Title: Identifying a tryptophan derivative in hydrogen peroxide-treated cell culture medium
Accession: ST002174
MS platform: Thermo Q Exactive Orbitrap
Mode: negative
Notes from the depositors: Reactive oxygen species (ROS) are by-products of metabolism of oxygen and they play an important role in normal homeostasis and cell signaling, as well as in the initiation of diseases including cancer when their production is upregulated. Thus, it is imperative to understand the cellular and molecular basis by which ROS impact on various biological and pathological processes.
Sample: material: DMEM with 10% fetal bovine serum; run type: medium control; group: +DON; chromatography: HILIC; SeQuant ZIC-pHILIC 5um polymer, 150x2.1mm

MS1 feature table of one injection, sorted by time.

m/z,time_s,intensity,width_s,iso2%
136.9485,687,2.3e4,17,-
241.0117,687,1.9e4,14,-
266.0285,687,1.8e4,11,-
152.9261,687,1.8e4,19,-
145.0511,688,1.0e5,5,-
174.9461,688,6.6e4,20,-
96.9837,688,4.9e4,200,-
300.0490,688,3.6e4,14,-
449.1079,688,3.4e4,11,-
118.9505,688,3.4e4,17,-
171.0669,688,3.1e4,10,-
461.1133,688,3.0e4,11,-
278.0466,688,2.7e4,21,-
238.0160,688,2.1e4,20,-
548.1921,688,1.9e4,10,-
272.0541,689,1.1e5,12,-
159.0289,689,4.9e4,16,-
94.9961,691,9.0e4,15,-
558.0657,692,1.9e5,13,-
89.0426,692,3.6e4,7,-
320.1069,694,3.2e4,12,-
278.5286,694,2.7e4,13,-
137.0101,695,1.2e5,7,-
137.0683,695,1.1e5,15,-
136.0134,695,4.0e4,7,-
132.0013,695,2.1e4,12,-
214.7573,695,1.7e4,12,-
88.0393,697,1.4e5,15,-
90.0460,697,4.8e4,14,-
115.0026,697,3.3e4,16,-
342.0889,697,3.2e4,11,-
154.0112,697,2.5e4,14,-
296.0736,697,2.3e4,9,-
313.1156,697,1.9e4,16,-
156.0179,697,1.9e4,9,-
85.9985,697,1.9e4,18,-
119.0160,698,1.5e5,14,-
311.0060,698,1.4e5,12,8
94.9967,698,7.1e4,7,-
94.9631,698,7.0e4,5,-
119.0290,698,6.1e4,12,-
158.0247,698,5.4e4,12,-
310.0090,698,3.9e4,14,-
199.0144,698,3.6e4,11,-
177.0198,698,3.3e4,9,-
297.0707,698,3.2e4,8,-
397.1150,698,3.2e4,11,-
192.9975,698,3.1e4,12,-
212.8343,698,3.0e4,95,-
138.0468,698,2.0e4,14,-
118.0320,698,1.9e4,14,-
89.0364,698,1.8e4,17,-
225.0990,698,1.8e4,15,-
91.0389,699,6.9e4,32,-
388.9839,699,3.9e4,11,-
211.0008,699,2.7e4,21,-
305.9955,699,2.5e4,11,-
374.0790,699,1.9e4,8,-
195.0293,699,1.8e4,12,-
136.8622,700,2.6e4,19,-
193.0136,700,2.2e4,14,-
140.0108,700,2.2e4,10,-
181.0134,702,1.2e5,12,-
352.9972,702,2.4e4,12,-
236.0302,703,1.1e5,12,-
223.7980,703,2.3e4,81,-
276.0230,703,1.8e4,10,-
192.9876,703,1.7e4,8,-
388.0143,704,1.2e5,10,7
77.0273,704,1.1e5,13,-
94.9626,704,8.1e4,22,-
237.1242,704,3.8e4,226,-
213.9914,704,2.7e4,11,-
217.0825,704,2.4e4,14,-
91.0051,704,2.1e4,33,-
465.9918,704,2.0e4,11,-
293.1759,704,1.8e4,99,-
247.9898,704,1.8e4,11,-
116.0454,706,9.7e4,11,-
307.1147,706,9.6e4,11,-
177.0396,706,5.6e4,22,-
284.0987,706,2.7e4,11,-
188.0165,706,2.3e4,8,-
287.1015,706,2.2e4,11,-
229.0115,707,3.7e4,17,-
107.0379,707,2.8e4,13,-
285.9864,707,2.6e4,13,-
200.0225,707,2.0e4,17,-
189.0122,707,1.9e4,15,-
231.0595,709,1.5e5,11,-
355.9782,709,7.9e4,14,-
144.0268,709,7.3e4,14,-
279.0001,709,7.2e4,15,12
105.0312,709,6.9e4,14,-
159.9919,709,5.5e4,14,-
283.0071,709,3.0e4,14,-
182.0118,709,2.4e4,14,-
284.0046,709,1.9e4,13,-
235.0667,710,9.7e4,13,-
273.0382,710,7.1e4,11,-
326.0388,710,6.5e4,14,-
144.0143,710,4.6e4,15,-
359.9854,710,3.0e4,14,-
148.0339,710,2.6e4,15,-
166.0089,710,2.6e4,15,-
337.0390,710,2.2e4,33,-
199.9847,710,2.1e4,18,-
148.0214,710,2.0e4,13,-
391.0222,712,3.9e4,11,-
104.0539,712,3.2e4,13,-
184.0070,712,2.3e4,17,-
606.0760,713,1.3e5,14,19
302.5336,713,5.8e4,14,-
609.0862,713,4.8e4,13,-
335.0264,713,4.3e4,12,-
192.0173,713,3.2e4,11,-
174.0876,713,3.2e4,11,-
188.0169,713,2.6e4,11,-
314.0416,713,2.4e4,11,-
131.0815,713,2.0e4,14,-
304.0388,713,2.0e4,13,-
221.8001,713,1.9e4,102,-
232.0102,714,6.4e4,12,-
236.9529,714,3.6e4,76,-
115.0429,714,2.8e4,14,-
334.1260,714,1.9e4,12,-
328.0276,714,1.7e4,28,-
149.0355,716,3.7e4,5,-
237.9501,716,2.2e4,85,-
172.9156,716,2.2e4,22,-
258.0384,717,4.8e4,11,-
613.1415,717,3.5e4,11,-
136.8622,717,2.8e4,12,-
121.0317,718,1.3e5,11,-
134.0351,718,1.0e5,11,-
129.0183,718,5.5e4,12,-
132.0292,718,2.2e4,18,-
363.0915,721,3.2e4,14,-
246.9679,721,1.9e4,14,-
168.9899,722,1.1e5,12,-
404.1050,722,5.8e4,15,-
377.0860,722,2.5e4,16,-
203.0668,722,1.7e4,26,-
112.0393,724,8.9e4,25,-
95.0300,724,1.8e4,26,-
194.0244,725,3.3e4,25,-
175.0240,725,2.2e4,19,-
94.9624,727,7.2e4,14,-
190.0173,727,4.8e4,23,-
115.0431,727,4.6e4,10,-
209.9337,727,2.9e4,64,-
210.9312,728,1.2e5,67,-
286.9121,728,9.0e4,62,-
155.9460,728,4.6e4,65,-
310.9022,729,1.0e5,57,-
91.0389,729,5.7e4,21,-
134.0462,729,3.6e4,33,-
212.9375,729,1.7e4,60,-
233.9240,731,5.9e4,55,-
292.8917,731,5.0e4,55,-
234.9213,731,3.5e4,58,-
168.9479,731,3.3e4,64,-
152.9702,732,4.3e4,67,-
358.8807,732,1.7e4,57,-
288.9091,734,3.8e4,62,-
262.9075,734,3.1e4,61,-
132.9833,734,1.7e4,65,-
136.8622,735,2.5e4,22,-
134.9721,736,9.5e4,60,-
104.0342,736,5.3e4,7,-
93.0179,736,4.1e4,17,-
391.9089,736,2.0e4,68,-
194.9392,738,1.1e5,64,-
162.9592,738,1.0e5,63,-
156.9542,738,4.3e4,57,-
258.9210,738,3.2e4,91,-
234.9321,738,3.0e4,61,-
406.9028,738,2.6e4,62,-
167.9965,738,2.3e4,12,-
298.9136,738,2.0e4,58,-
150.9372,739,3.2e4,69,-
280.1039,739,2.0e4,12,-
172.9982,740,2.8e4,30,-
103.0301,740,1.8e4,11,-
145.0133,742,1.8e5,14,19
148.0234,742,1.6e5,11,-
134.9596,742,4.5e4,68,-
122.9665,743,5.9e4,69,-
94.9965,745,6.9e4,22,-
94.9629,746,6.7e4,14,-
184.9673,746,5.6e4,55,-
328.9252,746,1.8e4,57,-
229.0116,747,6.0e4,26,-
276.9317,747,3.4e4,68,-
336.0623,747,1.7e4,12,-
239.0164,749,9.1e4,15,-
265.0057,749,2.1e4,17,-
243.0235,750,1.2e5,15,-
247.0307,750,3.8e4,17,-
145.0511,750,2.8e4,6,-
163.0618,750,2.7e4,17,-
314.9307,750,2.5e4,78,-
148.9637,751,1.7e4,12,-
94.9967,754,5.5e4,6,-
172.9162,754,3.4e4,37,-
172.9994,754,2.1e4,11,-
114.9007,754,1.8e4,103,-
140.0108,757,1.1e5,34,-
259.0225,757,8.3e4,24,-
91.0389,757,5.9e4,17,-
336.8987,757,4.5e4,89,-
355.0416,757,3.5e4,11,-
137.9529,757,1.9e4,121,-
313.9311,758,1.5e5,81,-
188.9387,758,6.7e4,64,-
193.0348,758,3.7e4,28,-
246.9297,758,3.3e4,56,-
204.9128,758,2.5e4,58,-
194.9962,758,2.2e4,13,-
311.9019,758,2.1e4,57,-
140.9772,758,1.9e4,55,-
180.9574,760,8.2e4,60,-
94.9961,760,7.1e4,13,-
148.9610,760,3.9e4,65,-
307.1513,760,3.8e4,14,-
222.9146,762,7.6e4,61,-
228.9316,764,5.0e4,56,-
91.0389,765,6.0e4,6,-
188.9537,765,2.3e4,63,-
140.9646,767,9.6e4,67,-
130.9976,767,2.8e4,11,-
214.8325,767,2.8e4,88,-
136.8622,767,2.7e4,24,-
137.0554,767,2.2e4,8,-
370.8693,767,1.7e4,54,-
156.9422,768,1.8e5,65,-
119.0161,768,1.6e5,13,-
163.0240,768,4.7e4,21,-
117.0094,768,4.2e4,11,-
139.0310,768,2.4e4,11,-
92.0334,768,2.1e4,11,-
196.9351,768,1.7e4,31,-
115.0026,770,1.2e5,14,-
241.0012,770,2.9e4,24,-
181.0135,770,2.6e4,17,-
118.0127,770,2.2e4,11,-
131.0353,772,1.8e5,19,12
92.0243,772,1.7e5,20,-
91.0290,772,1.7e5,21,-
136.0506,772,1.5e5,19,-
122.0349,772,1.4e5,20,-
121.0509,772,1.3e5,19,-
148.0507,772,1.2e5,20,-
133.0509,772,1.1e5,20,-
120.0557,772,1.0e5,20,-
110.0349,772,1.0e5,19,-
82.0400,772,1.0e5,20,-
108.0192,772,9.1e4,17,-
150.0663,772,8.5e4,19,-
134.0350,772,8.2e4,20,-
186.0778,772,7.8e4,21,-
149.0459,772,7.6e4,19,-
157.0511,772,7.6e4,9,-
124.0506,772,7.5e4,28,-
130.0400,772,7.2e4,23,-
123.0553,772,7.1e4,27,-
159.0668,772,6.9e4,20,-
105.0447,772,6.7e4,27,-
68.0131,772,6.5e4,6,-
171.0669,772,6.4e4,19,-
118.0400,772,6.3e4,19,-
147.0667,772,6.2e4,20,-
91.0389,772,6.2e4,7,-
175.0618,772,6.1e4,19,-
177.0774,772,5.9e4,17,-
95.0240,772,5.8e4,20,-
90.0087,772,5.2e4,19,-
138.0663,772,5.1e4,19,-
189.0776,772,4.7e4,19,-
97.0396,772,4.6e4,19,-
166.9566,772,4.5e4,77,-
111.0553,772,4.4e4,21,-
202.0729,772,4.2e4,17,-
172.0621,772,4.2e4,19,-
190.0727,772,4.1e4,17,-
121.0397,772,4.1e4,20,-
173.0826,772,3.5e4,23,-
161.0461,772,3.4e4,9,-
198.0780,772,3.2e4,19,-
187.0619,772,3.1e4,19,-
125.0346,772,3.1e4,21,-
146.0714,772,3.1e4,17,-
151.0616,772,3.0e4,34,-
160.0507,772,2.8e4,19,-
117.0196,772,2.8e4,17,-
158.0464,772,2.8e4,17,-
137.0346,772,2.8e4,129,-
184.0623,772,2.7e4,19,-
116.0244,772,2.7e4,17,-
174.0777,772,2.7e4,6,-
188.0571,772,2.7e4,17,-
152.0456,772,2.6e4,19,-
134.0714,772,2.6e4,27,-
160.0621,772,2.5e4,9,-
98.0349,772,2.5e4,10,-
161.0824,772,2.4e4,17,-
214.0730,772,2.4e4,23,-
135.0666,772,2.3e4,9,-
165.0773,772,2.3e4,17,-
135.0302,772,2.3e4,16,-
201.0777,772,2.3e4,17,-
166.0613,772,2.3e4,17,-
204.0886,772,2.2e4,15,-
69.0083,772,2.2e4,6,-
136.9981,772,2.1e4,9,-
96.0556,772,2.1e4,19,-
120.0193,772,2.1e4,16,-
108.0556,772,2.1e4,27,-
162.0776,772,2.0e4,19,-
135.0553,772,2.0e4,19,-
104.0243,772,1.9e4,19,-
191.0932,772,1.9e4,19,-
140.0456,772,1.9e4,23,-
228.0888,772,1.9e4,21,-
93.0084,772,1.9e4,19,-
173.0462,772,1.9e4,26,-
174.0665,772,1.8e4,16,-
164.0457,772,1.8e4,16,-
193.0725,772,1.8e4,26,-
146.0350,772,1.8e4,19,-
113.0346,772,1.8e4,38,-
212.0938,772,1.7e4,16,-
164.0821,772,1.7e4,23,-
127.0503,772,1.7e4,32,-
94.9632,774,4.9e4,9,-
162.0664,774,4.4e4,21,-
216.0887,774,2.9e4,17,-
144.0557,774,2.8e4,19,-
213.0889,774,2.7e4,19,-
236.9877,774,2.0e4,33,-
200.0936,774,1.9e4,17,-
225.0890,774,1.8e4,17,-
94.9625,777,6.8e4,30,-
74.0236,777,3.5e4,136,-
106.0201,777,2.4e4,16,-
289.0331,777,1.8e4,19,-
203.0667,780,3.1e4,13,-
111.0189,780,2.4e4,34,-
208.0836,780,2.0e4,15,-
535.0377,780,1.7e4,12,-
116.9275,781,5.3e4,154,-
283.5254,782,3.1e4,13,-
587.0315,782,3.1e4,13,-
179.0112,782,2.7e4,16,-
118.9172,782,2.5e4,14,-
568.0593,784,1.4e5,13,-
282.0203,784,7.2e4,13,-
242.0515,784,7.0e4,13,-
157.0511,784,7.0e4,10,-
183.9736,784,6.8e4,12,-
91.0389,784,6.7e4,16,-
245.0276,784,1.8e4,13,-
201.0374,785,1.4e5,13,-
359.1199,785,1.3e5,11,-
161.0446,785,1.1e5,14,-
283.0299,785,1.1e5,13,-
235.0133,785,5.6e4,14,-
219.0357,785,5.6e4,14,-
263.0384,785,5.5e4,14,-
94.9965,785,5.5e4,18,-
221.0119,785,5.4e4,16,-
94.9630,785,5.4e4,17,-
241.0303,785,3.7e4,16,-
125.0234,785,1.9e4,17,-
317.0002,785,1.8e4,13,-
362.0068,785,1.7e4,14,-
360.0113,787,3.9e4,14,-
282.0334,787,2.9e4,13,-
277.0330,788,1.6e5,13,-
194.9053,788,6.8e4,149,-
299.0149,788,6.8e4,14,-
94.9960,788,5.8e4,20,-
179.0986,788,3.3e4,14,-
367.1056,788,3.3e4,10,-
241.0177,788,2.4e4,14,-
361.0075,790,1.8e5,13,-
161.0083,790,7.3e4,11,-
239.0226,790,4.3e4,17,-
438.9849,790,3.4e4,11,-
217.0587,790,2.4e4,13,-
435.1261,790,2.3e4,18,-
99.0077,790,2.1e4,17,-
320.9969,790,2.1e4,16,-
355.0108,790,2.0e4,13,-
193.0645,791,1.0e5,12,-
257.0334,791,2.1e4,17,-
157.0513,792,4.0e4,18,-
171.0670,792,3.5e4,15,-
96.9515,792,2.8e4,15,-
190.0480,792,2.1e4,12,-
